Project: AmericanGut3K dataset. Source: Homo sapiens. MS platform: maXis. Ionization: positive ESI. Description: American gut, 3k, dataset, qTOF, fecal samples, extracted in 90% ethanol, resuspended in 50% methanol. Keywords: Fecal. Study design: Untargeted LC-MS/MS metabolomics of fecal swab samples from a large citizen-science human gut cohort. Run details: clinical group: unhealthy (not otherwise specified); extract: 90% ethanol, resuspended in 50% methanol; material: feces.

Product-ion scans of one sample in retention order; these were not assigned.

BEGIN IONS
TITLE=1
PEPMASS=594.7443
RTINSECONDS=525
86.0606 38
89.0611 38
117.0534 30
117.0889 65
144.1030 28
175.1286 54
215.1474 26
233.1772 33
256.2340 25
310.3109 100
END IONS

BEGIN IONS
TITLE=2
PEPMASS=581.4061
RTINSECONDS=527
85.1001 9
101.0586 7
138.1018 8
165.0915 100
175.1370 8
429.3743 10
548.5169 6
562.4874 6
578.4888 11
579.4624 9
END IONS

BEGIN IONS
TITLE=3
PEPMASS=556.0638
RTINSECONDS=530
115.0759 13
117.0900 100
118.0950 14
175.1324 57
186.1232 44
215.1445 22
227.1989 18
233.1697 13
289.2150 11
291.2162 12
END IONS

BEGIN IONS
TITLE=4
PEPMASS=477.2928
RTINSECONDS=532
98.9833 100
116.9976 5
251.0461 4
253.0407 4
267.1722 21
421.2339 7
435.3570 14
436.3452 4
436.3704 5
477.2931 4
END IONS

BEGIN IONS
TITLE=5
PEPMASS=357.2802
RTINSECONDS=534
95.0839 100
97.0622 59
113.0990 86
131.0880 84
159.0976 61
201.1637 59
243.2104 61
247.1671 98
276.2068 88
337.1510 75
END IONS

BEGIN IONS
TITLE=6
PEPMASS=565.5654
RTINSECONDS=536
117.0896 66
175.1312 36
281.2943 23
282.2786 85
283.2822 33
299.3029 25
309.3298 25
310.3100 100
327.3424 23
565.5621 84
END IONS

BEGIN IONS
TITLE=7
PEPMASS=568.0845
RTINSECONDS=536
117.0902 89
146.1107 32
175.1330 100
233.1731 31
282.2787 72
310.3107 68
311.3135 26
327.3376 17
565.5720 91
566.5707 46
END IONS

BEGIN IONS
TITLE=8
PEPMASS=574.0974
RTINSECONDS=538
101.0965 22
117.0884 100
146.1109 26
157.1019 22
175.1326 90
186.1237 49
215.1486 24
233.1747 51
352.2511 34
505.3366 21
END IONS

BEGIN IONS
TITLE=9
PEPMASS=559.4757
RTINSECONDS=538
87.0431 20
94.8674 9
117.0871 9
124.0890 9
149.1324 10
279.1959 11
515.3148 10
524.4351 10
557.4402 16
559.4747 100
END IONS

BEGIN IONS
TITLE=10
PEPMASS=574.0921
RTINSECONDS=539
81.0301 20
117.0904 100
175.1318 65
204.1527 33
215.1440 27
233.1723 26
244.1658 15
273.1904 15
291.2141 22
571.4288 17
END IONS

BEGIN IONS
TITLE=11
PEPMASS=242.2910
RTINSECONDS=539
85.0998 100
86.1061 21
99.1137 19
187.1441 17
203.8557 23
226.8663 16
END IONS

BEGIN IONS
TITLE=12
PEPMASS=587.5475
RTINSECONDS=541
81.0302 15
87.0424 10
101.0960 8
117.0898 16
175.1321 15
291.2190 11
334.2406 14
585.4702 27
586.0433 15
587.5527 100
END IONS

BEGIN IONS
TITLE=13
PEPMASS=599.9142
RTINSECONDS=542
81.0305 38
87.0440 100
117.0895 28
175.1366 30
183.1434 17
203.1279 28
248.1601 16
255.2347 32
381.2818 17
431.2896 17
END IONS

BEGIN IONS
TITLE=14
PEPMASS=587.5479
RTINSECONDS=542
87.0453 7
124.0062 9
175.1309 13
233.1735 6
334.2354 11
366.2691 7
531.2488 7
532.2602 7
585.4656 11
587.5433 100
END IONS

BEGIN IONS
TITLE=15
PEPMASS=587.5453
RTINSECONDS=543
117.0929 16
146.1138 7
175.1331 17
233.1755 9
334.2433 11
352.2466 8
363.0610 9
475.1834 8
558.0167 8
587.5457 100
END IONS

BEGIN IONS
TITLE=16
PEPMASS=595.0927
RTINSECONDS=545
81.0312 46
117.0909 100
173.1247 16
175.1342 26
186.1225 17
204.1528 17
215.1462 18
233.1802 20
244.1642 19
310.3072 40
END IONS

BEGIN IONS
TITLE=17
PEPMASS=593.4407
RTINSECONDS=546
117.0912 100
124.0044 27
175.1310 35
186.1225 32
233.1760 48
291.2201 36
327.3427 27
334.2452 64
348.2562 31
352.2622 42
END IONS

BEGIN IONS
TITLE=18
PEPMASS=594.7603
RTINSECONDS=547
81.0311 23
108.0846 16
117.0901 100
157.1210 35
175.1316 80
186.1257 60
233.1736 31
244.1689 16
310.3145 44
311.2854 15
END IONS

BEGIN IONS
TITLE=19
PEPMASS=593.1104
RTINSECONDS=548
115.0726 28
117.0910 100
175.1321 76
186.1249 26
215.1440 22
233.1701 22
244.1656 15
310.3138 25
334.2347 19
352.2475 34
END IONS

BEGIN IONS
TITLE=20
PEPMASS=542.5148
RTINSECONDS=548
252.2663 13
253.2770 7
257.2687 7
270.2771 19
271.2870 10
524.5112 32
525.5155 12
526.5110 10
540.5318 10
542.5171 100
END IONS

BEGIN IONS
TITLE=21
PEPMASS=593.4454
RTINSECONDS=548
81.0318 22
117.0915 100
175.1334 64
186.1240 34
233.1751 26
273.1859 21
291.2204 20
310.3130 30
352.2517 23
590.5040 18
END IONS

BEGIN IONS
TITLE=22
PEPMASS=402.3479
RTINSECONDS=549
135.0814 5
136.0533 11
137.0590 59
138.0660 12
139.0626 5
147.0829 5
151.0792 9
177.0921 36
195.1235 6
402.3488 100
END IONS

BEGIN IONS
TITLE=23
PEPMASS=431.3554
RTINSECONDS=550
98.9838 100
116.9916 7
151.0696 4
165.0899 4
167.0683 13
193.0892 4
429.2873 6
429.3126 8
429.3792 9
431.3551 21
END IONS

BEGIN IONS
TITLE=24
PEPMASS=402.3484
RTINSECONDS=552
136.0480 4
137.0587 45
138.0659 9
139.0737 4
150.0679 6
173.0981 5
177.0905 31
178.0974 5
400.3176 6
402.3487 100
END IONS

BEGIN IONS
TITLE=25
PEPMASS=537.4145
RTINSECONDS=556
87.0425 14
127.1516 4
147.0735 4
151.0748 5
282.2794 53
283.2892 15
299.3043 9
300.2873 5
310.3044 8
537.4136 100
END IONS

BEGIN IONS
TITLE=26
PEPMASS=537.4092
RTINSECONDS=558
87.0449 18
145.9783 9
177.1079 11
261.1712 9
281.2921 20
282.2810 70
283.2814 28
499.2702 14
517.5627 12
537.4150 100
END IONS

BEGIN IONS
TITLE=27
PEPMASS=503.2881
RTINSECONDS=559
98.9758 6
185.1520 6
205.2096 8
310.2848 6
331.2708 6
439.4277 6
457.3750 6
501.2971 13
501.3666 15
503.2834 100
END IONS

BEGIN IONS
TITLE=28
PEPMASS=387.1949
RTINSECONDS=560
172.0800 10
233.1920 9
283.2920 10
314.1659 14
341.1986 12
370.9826 14
385.2593 26
385.2933 18
385.3286 13
387.1957 100
END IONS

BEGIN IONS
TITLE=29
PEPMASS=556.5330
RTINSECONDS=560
252.2679 12
270.2780 33
271.2885 7
286.2706 6
520.5093 7
521.5186 6
538.5207 52
539.5244 18
554.5124 8
556.5340 100
END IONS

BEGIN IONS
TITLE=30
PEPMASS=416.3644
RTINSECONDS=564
85.0986 5
119.0865 13
150.0662 11
151.0746 100
159.1163 5
163.0768 4
177.0948 6
191.1064 15
192.1118 7
416.3655 44
END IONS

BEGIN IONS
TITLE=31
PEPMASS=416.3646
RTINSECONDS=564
123.0793 4
150.0673 10
151.0751 84
152.0798 15
164.0826 4
177.0909 12
191.1079 23
192.1101 4
205.1199 14
416.3651 100
END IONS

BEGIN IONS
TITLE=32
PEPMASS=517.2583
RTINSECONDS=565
80.9737 6
84.0437 27
98.9833 6
147.0563 6
167.0664 7
431.3499 8
469.3592 6
488.2193 16
515.3574 100
517.2614 34
END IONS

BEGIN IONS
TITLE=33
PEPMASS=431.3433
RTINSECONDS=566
85.0987 9
98.9831 100
151.0822 8
152.0808 7
165.0906 21
167.0698 33
179.0985 7
207.0984 11
429.2876 24
429.3728 49
END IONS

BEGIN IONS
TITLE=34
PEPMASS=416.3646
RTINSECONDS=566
150.0680 11
151.0752 69
152.0796 10
177.0902 4
191.1065 19
205.1208 3
219.1427 2
416.3647 100
END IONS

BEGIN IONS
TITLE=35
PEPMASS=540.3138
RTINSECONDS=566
117.0913 12
251.0029 12
282.2793 100
283.2810 14
284.2892 12
299.3045 20
517.2623 11
537.2443 19
537.5408 47
538.5294 19
END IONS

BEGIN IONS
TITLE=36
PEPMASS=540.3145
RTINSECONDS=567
87.0446 32
133.0850 17
281.2926 17
282.2820 100
283.2832 21
299.3071 12
311.2992 14
477.7818 12
537.5383 46
538.5347 43
END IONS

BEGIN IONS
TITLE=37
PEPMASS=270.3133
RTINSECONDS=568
140.0701 7
142.0902 11
149.9708 9
163.1487 12
177.9825 10
227.2562 11
270.3155 100
END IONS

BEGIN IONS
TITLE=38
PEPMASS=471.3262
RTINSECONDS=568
117.0921 7
137.0935 6
164.8792 6
227.0725 7
424.3804 7
469.2088 10
469.3189 26
469.3578 7
469.4047 7
471.3291 100
END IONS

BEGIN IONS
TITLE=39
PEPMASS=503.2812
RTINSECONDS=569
181.1577 6
262.0165 8
269.1150 6
370.3352 8
411.2852 5
457.2773 10
458.2761 9
500.3474 13
501.3388 24
503.2819 100
END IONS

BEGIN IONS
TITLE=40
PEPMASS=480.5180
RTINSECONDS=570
81.0710 12
99.0818 9
116.9904 8
241.2208 11
257.2753 9
311.1434 11
435.2951 10
435.3644 15
465.3798 11
480.5149 100
END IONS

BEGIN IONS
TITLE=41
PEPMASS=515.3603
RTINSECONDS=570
84.0442 24
98.9848 11
253.2188 6
255.2609 9
257.2478 7
431.3577 7
435.3581 8
485.2411 6
512.4999 10
515.3569 100
END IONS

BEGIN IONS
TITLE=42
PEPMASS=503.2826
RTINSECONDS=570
138.9983 5
160.0787 5
195.1302 6
279.2686 6
457.2772 17
500.3645 4
500.7891 5
501.3409 10
501.3944 10
503.2843 100
END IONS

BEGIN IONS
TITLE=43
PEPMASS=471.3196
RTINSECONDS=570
188.1217 60
189.1690 60
205.1048 68
227.1476 58
299.2604 70
447.0369 60
457.4507 90
468.4181 80
469.3183 100
469.4897 78
END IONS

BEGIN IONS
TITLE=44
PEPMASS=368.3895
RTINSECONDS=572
109.0976 8
177.0560 14
181.0638 7
183.1828 11
207.1206 8
221.1923 8
237.2364 12
245.2423 8
350.2743 7
368.3904 100
END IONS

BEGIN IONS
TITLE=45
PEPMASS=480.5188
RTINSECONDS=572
85.0944 8
87.0464 10
98.9848 20
227.1966 8
246.8772 9
256.2591 10
267.1842 8
435.3703 9
463.4599 8
480.5151 100
END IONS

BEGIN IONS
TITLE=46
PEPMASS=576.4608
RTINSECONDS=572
127.0897 9
224.8864 8
517.3611 10
550.3355 9
557.3159 10
573.3556 14
574.3815 14
574.4684 9
574.8704 8
576.4625 100
END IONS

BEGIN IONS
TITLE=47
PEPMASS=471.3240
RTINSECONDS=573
85.1004 42
117.0893 46
135.1138 39
138.0495 39
227.1962 100
229.2130 44
396.3814 51
468.2525 44
468.5585 40
469.3142 44
END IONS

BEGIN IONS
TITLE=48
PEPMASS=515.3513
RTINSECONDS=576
84.0421 12
89.0603 13
176.9618 15
237.1909 8
283.2617 11
435.3676 9
471.3342 8
501.5730 8
512.4886 11
515.3524 100
END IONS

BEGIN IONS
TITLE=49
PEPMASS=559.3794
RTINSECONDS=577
87.0307 7
87.0438 8
397.1234 7
437.3546 7
514.7202 8
516.3253 8
556.4016 9
557.3744 20
557.8298 9
559.3813 100
END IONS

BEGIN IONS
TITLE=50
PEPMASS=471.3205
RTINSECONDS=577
143.1063 90
208.2215 97
242.2834 56
251.0525 95
416.4453 77
438.3128 100
455.2809 64
469.1944 59
469.2803 62
469.4204 87
END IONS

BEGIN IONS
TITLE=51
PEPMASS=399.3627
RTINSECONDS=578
97.0630 24
109.0682 12
151.1126 9
153.0496 7
159.1189 10
164.0774 7
195.1215 7
355.3482 8
397.3827 8
399.3657 100
END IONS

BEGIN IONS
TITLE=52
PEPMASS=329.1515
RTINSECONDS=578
86.0573 8
196.1719 11
225.1067 5
263.8869 13
283.1498 25
329.1563 100
END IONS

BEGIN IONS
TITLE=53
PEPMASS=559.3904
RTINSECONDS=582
87.0423 100
210.1217 58
271.1231 42
310.3129 41
321.1560 58
457.2894 87
515.3205 73
538.5257 87
557.3889 66
557.4577 48
END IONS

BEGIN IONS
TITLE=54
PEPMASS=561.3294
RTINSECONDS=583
163.1513 9
175.1292 10
282.2757 11
310.3169 17
360.1533 7
515.3222 7
543.4933 8
559.3813 100
559.5209 19
559.5656 10
END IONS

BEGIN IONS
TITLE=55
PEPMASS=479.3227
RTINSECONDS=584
87.0444 15
96.0569 10
98.9833 81
124.9397 13
201.1284 7
206.0905 7
381.3375 7
435.3625 13
477.3943 10
479.3270 100
END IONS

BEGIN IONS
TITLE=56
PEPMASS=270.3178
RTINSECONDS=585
77.0003 6
85.1017 8
268.2611 6
270.3159 100
END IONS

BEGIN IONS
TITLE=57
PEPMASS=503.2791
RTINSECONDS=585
99.0759 7
151.9327 5
326.2655 8
332.0888 6
399.2418 5
444.1900 9
457.2784 14
475.2882 7
501.3484 15
503.2816 100
END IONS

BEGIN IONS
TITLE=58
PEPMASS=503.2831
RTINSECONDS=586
81.0345 7
87.0429 5
218.8956 5
399.2421 5
457.2817 4
485.4503 5
500.2458 4
501.3333 12
501.3786 11
503.2806 100
END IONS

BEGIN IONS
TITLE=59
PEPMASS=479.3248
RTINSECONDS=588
87.0442 9
98.9829 67
124.9347 8
214.0137 9
219.1416 10
267.1671 14
338.1275 10
436.3706 19
477.2408 10
479.3265 100
END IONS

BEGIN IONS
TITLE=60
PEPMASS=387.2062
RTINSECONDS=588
130.0476 17
341.1906 100
342.0246 17
385.2617 69
END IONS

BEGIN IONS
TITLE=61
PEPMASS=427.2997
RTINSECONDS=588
127.9741 10
133.0868 10
165.0906 15
175.1344 10
217.1675 10
247.0596 10
282.3051 12
317.6547 12
424.4891 10
427.3013 100
END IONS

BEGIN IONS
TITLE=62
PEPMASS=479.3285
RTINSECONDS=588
98.9841 100
137.0109 20
190.9030 22
254.0576 16
311.1330 17
342.0214 18
382.3233 17
386.3386 17
435.3697 53
460.2694 16
END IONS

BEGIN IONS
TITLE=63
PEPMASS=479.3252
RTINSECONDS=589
98.9857 24
116.9901 17
122.0200 9
267.1733 11
268.1718 10
309.1425 8
319.2340 9
360.2088 9
400.3130 9
479.3214 100
END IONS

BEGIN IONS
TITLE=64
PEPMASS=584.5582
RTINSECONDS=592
280.2999 14
298.3180 20
299.3123 21
316.3217 17
548.5396 23
566.5538 40
567.5505 26
582.3671 48
582.8694 27
584.5593 100
END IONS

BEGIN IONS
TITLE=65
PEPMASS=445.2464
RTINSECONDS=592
149.0246 5
158.1522 5
359.0268 4
399.2339 15
442.2835 4
443.0554 4
443.2599 7
443.2960 15
443.3342 14
445.2418 100
END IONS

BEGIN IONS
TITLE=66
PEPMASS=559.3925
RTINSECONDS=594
87.0426 82
124.0858 51
206.9477 34
450.5412 33
453.4745 34
473.2756 37
513.3667 26
515.3124 100
556.3762 32
557.3339 32
END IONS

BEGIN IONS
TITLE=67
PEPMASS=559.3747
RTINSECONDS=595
87.0435 91
457.2727 60
459.2303 51
473.3538 54
474.9580 50
477.4752 54
515.3324 100
523.4363 44
556.3802 96
557.3657 65
END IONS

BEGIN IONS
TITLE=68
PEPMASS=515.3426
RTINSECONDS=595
98.9814 49
171.1398 100
236.0586 41
283.2751 94
431.3542 75
469.2983 55
505.0403 39
512.3710 64
513.2985 57
513.3631 61
END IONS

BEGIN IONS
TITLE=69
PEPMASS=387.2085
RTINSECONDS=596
123.1154 29
142.1216 27
258.0306 34
339.2087 39
341.2035 100
342.1970 45
361.2975 35
385.2592 52
385.2878 72
385.3816 40
END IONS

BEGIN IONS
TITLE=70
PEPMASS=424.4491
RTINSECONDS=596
85.1035 9
133.0813 7
175.0584 9
223.1249 8
309.1390 8
326.9865 7
377.3065 10
381.9862 7
422.2053 7
424.4524 100
END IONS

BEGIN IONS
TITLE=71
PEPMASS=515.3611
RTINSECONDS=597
168.1350 7
177.1572 5
263.1528 7
267.1708 8
355.2189 9
469.3080 7
510.2497 7
511.1183 6
512.3310 7
515.3548 100
END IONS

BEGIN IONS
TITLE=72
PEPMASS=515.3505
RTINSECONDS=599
177.0447 5
208.8822 5
239.1734 5
282.2737 5
282.8073 6
413.2671 4
513.3036 4
513.3480 9
513.4996 5
515.3558 100
END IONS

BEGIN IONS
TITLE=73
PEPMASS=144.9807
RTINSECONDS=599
104.0493 5
121.9654 100
123.9679 5
131.8748 5
131.9622 37
144.9799 43
END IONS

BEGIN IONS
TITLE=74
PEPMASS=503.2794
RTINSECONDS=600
215.1332 11
216.1035 9
457.2316 12
457.2732 18
472.2481 12
484.0954 9
500.3700 10
501.3411 19
501.3973 19
503.2847 100
END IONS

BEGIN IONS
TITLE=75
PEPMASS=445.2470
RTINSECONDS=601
95.0846 12
152.0728 17
158.9763 16
232.7996 13
299.1493 14
314.0357 16
341.1961 21
399.2367 52
442.2917 15
443.3315 100
END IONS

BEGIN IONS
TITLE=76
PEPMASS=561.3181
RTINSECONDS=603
310.3134 4
457.2747 5
483.2087 5
515.3182 9
524.7077 5
558.3848 5
558.4537 7
559.3779 70
559.5219 24
561.3239 100
END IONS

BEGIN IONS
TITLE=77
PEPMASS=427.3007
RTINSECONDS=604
87.0451 9
90.9772 6
190.9021 6
190.9849 6
193.1223 5
219.1391 7
237.0140 6
354.3701 5
419.8346 6
427.3007 100
END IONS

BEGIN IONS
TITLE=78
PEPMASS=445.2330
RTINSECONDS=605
121.0995 27
133.0974 26
258.8952 24
333.3112 23
338.4122 28
341.1917 29
387.1867 33
399.2318 39
443.2944 99
443.3320 100
END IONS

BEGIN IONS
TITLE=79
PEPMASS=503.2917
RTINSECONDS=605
147.0797 29
168.0727 23
234.9744 26
437.2461 32
457.2725 36
460.9760 27
477.2525 48
501.2315 28
501.3333 100
501.3868 26
END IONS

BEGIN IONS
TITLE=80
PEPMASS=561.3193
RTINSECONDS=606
124.0865 4
226.9497 4
259.8867 4
344.7574 4
352.2496 3
516.3249 4
558.4600 4
559.3831 82
559.5160 29
561.3254 100
END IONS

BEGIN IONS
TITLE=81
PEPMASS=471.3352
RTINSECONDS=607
83.0832 56
175.1324 51
181.1516 62
268.1725 62
285.2019 64
303.1912 49
409.1916 59
419.2292 54
427.2482 100
432.9689 72
END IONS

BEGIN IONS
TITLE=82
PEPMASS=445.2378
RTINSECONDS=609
139.0732 6
246.1914 6
255.8282 5
311.9271 5
320.1929 5
357.1882 5
399.2285 11
443.2864 12
443.3325 22
445.2432 100
END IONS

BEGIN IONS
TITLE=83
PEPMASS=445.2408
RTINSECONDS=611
256.0314 4
342.1859 3
349.9692 5
354.2386 5
387.2396 3
399.1871 5
399.2310 10
443.2976 25
443.3356 23
445.2404 100
END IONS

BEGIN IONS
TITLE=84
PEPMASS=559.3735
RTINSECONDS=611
87.0456 86
124.0434 45
130.0897 55
226.9585 52
426.8695 44
515.3113 100
556.3678 62
557.3179 51
557.3616 96
557.4121 92
END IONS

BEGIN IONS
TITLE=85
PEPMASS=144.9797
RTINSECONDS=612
121.9650 100
131.9606 24
132.9634 4
144.9810 14
END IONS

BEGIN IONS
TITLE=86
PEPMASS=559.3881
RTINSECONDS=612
87.0457 4
279.2349 5
375.9754 5
473.2774 6
515.3221 14
557.3743 5
557.4754 6
557.5458 4
557.6410 5
559.3802 100
END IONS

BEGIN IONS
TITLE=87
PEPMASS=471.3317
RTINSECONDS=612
187.0414 9
334.8161 4
337.2220 4
427.2614 5
428.2677 4
468.4042 4
468.5497 4
469.1936 4
469.3165 25
471.3281 100
END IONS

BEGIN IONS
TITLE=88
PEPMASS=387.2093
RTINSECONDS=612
157.1430 14
191.1815 13
295.1861 14
322.3044 15
336.2098 22
341.1899 63
342.2092 32
385.2522 100
385.2883 23
385.3590 11
END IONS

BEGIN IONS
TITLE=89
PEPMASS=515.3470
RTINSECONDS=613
85.0741 6
98.9829 7
247.2019 5
256.2643 7
270.3231 6
341.2774 6
352.2637 8
512.2414 6
513.3417 7
515.3538 100
END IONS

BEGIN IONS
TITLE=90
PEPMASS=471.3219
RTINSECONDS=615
163.1451 8
348.2277 5
407.7576 9
427.2711 5
444.3834 6
468.3452 6
468.4198 10
469.2301 10
469.3435 10
471.3246 100
END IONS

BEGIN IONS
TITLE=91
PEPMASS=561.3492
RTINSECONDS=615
125.9881 6
138.1006 5
165.0948 5
189.1627 6
310.3338 6
515.3002 8
539.0261 5
558.3733 5
559.3763 100
559.5173 12
END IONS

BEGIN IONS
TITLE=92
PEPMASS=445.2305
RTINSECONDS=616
183.0630 20
205.1059 19
222.9183 27
239.0433 16
308.3029 19
338.9937 19
353.2339 19
399.2345 79
443.2975 100
443.3321 91
END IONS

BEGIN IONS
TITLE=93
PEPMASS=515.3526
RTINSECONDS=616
120.9677 4
222.1410 4
256.2644 6
297.2231 4
313.0713 5
345.1415 5
447.2929 4
512.5189 4
513.3511 7
515.3516 100
END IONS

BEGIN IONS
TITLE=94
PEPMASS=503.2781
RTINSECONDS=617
90.9774 6
100.1111 4
387.2606 8
399.2314 5
411.2724 8
432.9913 4
458.2733 6
501.2923 10
501.3358 9
503.2831 100
END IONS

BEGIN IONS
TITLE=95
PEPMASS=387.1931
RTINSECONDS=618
120.0281 12
275.0682 16
317.2282 20
319.1900 14
319.2731 14
341.1933 45
343.1917 18
385.2514 100
385.2893 51
END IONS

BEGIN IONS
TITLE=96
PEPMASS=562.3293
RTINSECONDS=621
273.9964 9
282.2769 27
457.2780 16
515.3201 33
559.3771 100
559.5222 36
559.8770 16
560.3806 19
560.5140 26
562.3331 44
END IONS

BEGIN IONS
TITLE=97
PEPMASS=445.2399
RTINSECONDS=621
167.0728 4
207.8793 4
230.0584 4
342.1974 4
353.1844 4
399.2217 7
399.2432 9
400.2399 5
443.3307 21
445.2401 100
END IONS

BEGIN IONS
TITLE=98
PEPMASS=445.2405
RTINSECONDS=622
94.0701 4
253.7357 4
263.1987 5
353.2341 4
390.2065 4
398.9845 4
399.2265 13
443.2991 13
443.3384 20
445.2410 100
END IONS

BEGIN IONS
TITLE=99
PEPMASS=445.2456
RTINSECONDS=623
90.9782 3
140.9772 6
210.1310 5
250.1372 4
313.1754 6
390.2213 5
400.2266 9
416.9890 4
443.2981 22
445.2428 100
END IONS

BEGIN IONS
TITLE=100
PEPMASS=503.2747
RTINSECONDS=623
154.9882 24
208.9752 26
331.2066 28
357.1915 22
437.2593 41
457.2719 43
500.3632 31
501.2958 25
501.3379 100
501.3892 34
END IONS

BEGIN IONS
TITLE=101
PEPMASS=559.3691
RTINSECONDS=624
87.0447 72
399.2371 71
511.5663 57
515.0107 54
515.3242 100
516.3307 68
518.9866 89
553.8475 54
557.3562 95
557.4518 63
END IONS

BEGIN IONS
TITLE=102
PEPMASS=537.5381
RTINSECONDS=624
177.1119 7
230.9789 9
282.2811 100
283.2873 24
299.3057 25
421.2681 9
450.2306 10
479.3247 17
528.3509 7
537.5391 35
END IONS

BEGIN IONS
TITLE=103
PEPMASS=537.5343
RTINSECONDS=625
277.0513 7
281.2970 30
282.2503 15
282.2812 100
283.2833 25
299.3050 29
311.2923 11
503.2855 8
535.3380 18
537.5303 59
END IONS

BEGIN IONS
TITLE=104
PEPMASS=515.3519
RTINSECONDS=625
109.0980 5
256.2605 6
349.1472 6
450.9902 6
470.3295 7
479.3242 7
512.5113 11
513.3054 6
513.5380 9
515.3579 100
END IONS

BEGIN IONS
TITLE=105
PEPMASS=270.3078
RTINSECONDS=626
80.0219 38
85.0999 100
100.1161 36
126.1359 26
134.9996 55
167.9880 59
185.9180 44
204.0420 36
254.2134 37
END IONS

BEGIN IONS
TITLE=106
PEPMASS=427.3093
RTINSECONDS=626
89.0697 6
90.9752 6
154.0240 6
170.9633 5
305.1430 5
350.8219 6
386.9884 6
422.4407 5
425.3029 11
427.3029 100
END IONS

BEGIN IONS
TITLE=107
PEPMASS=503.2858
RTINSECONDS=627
133.9738 5
168.0718 5
213.1147 6
217.0771 5
415.2311 7
426.4709 8
500.4937 6
501.2990 11
501.3929 6
503.2827 100
END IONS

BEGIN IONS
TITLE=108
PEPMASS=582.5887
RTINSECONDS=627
227.2001 12
281.2984 23
282.2798 90
283.2810 30
299.3027 31
537.5340 100
537.5826 11
538.5366 48
539.5524 16
580.3334 12
END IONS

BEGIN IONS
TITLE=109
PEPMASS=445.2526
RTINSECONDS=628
83.0870 30
95.0840 26
231.1389 36
345.1460 20
399.2352 58
404.9789 28
427.3758 19
443.2282 27
443.2940 100
443.3269 99
END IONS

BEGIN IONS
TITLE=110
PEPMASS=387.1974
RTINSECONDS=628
81.0691 5
82.9447 6
320.8629 4
324.3251 5
341.1887 15
342.2033 4
385.1470 4
385.2553 41
385.2938 21
387.2000 100
END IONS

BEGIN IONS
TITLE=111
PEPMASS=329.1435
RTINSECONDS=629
90.9768 100
118.9663 90
191.9039 65
234.9012 77
243.0685 84
261.1383 74
266.9763 94
269.1362 100
310.2258 81
327.1906 71
END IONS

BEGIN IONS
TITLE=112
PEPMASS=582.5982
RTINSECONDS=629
185.7865 11
281.2972 24
282.2793 76
283.2818 13
284.2871 9
299.3046 37
345.7254 9
537.5357 100
538.5401 27
581.0016 10
END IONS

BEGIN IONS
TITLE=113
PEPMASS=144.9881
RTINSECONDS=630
98.9503 3
121.9652 100
131.9613 20
END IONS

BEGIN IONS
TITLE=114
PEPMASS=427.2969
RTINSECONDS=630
158.1508 4
167.0625 4
221.1176 5
226.9519 5
261.1105 5
289.0629 5
314.9655 4
365.2955 5
425.2166 5
427.3018 100
END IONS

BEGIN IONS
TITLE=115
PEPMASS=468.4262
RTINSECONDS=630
80.9470 17
87.0483 18
205.2007 11
239.1525 37
272.7950 16
410.1689 12
425.2714 12
427.0124 11
466.3893 17
466.5354 100
END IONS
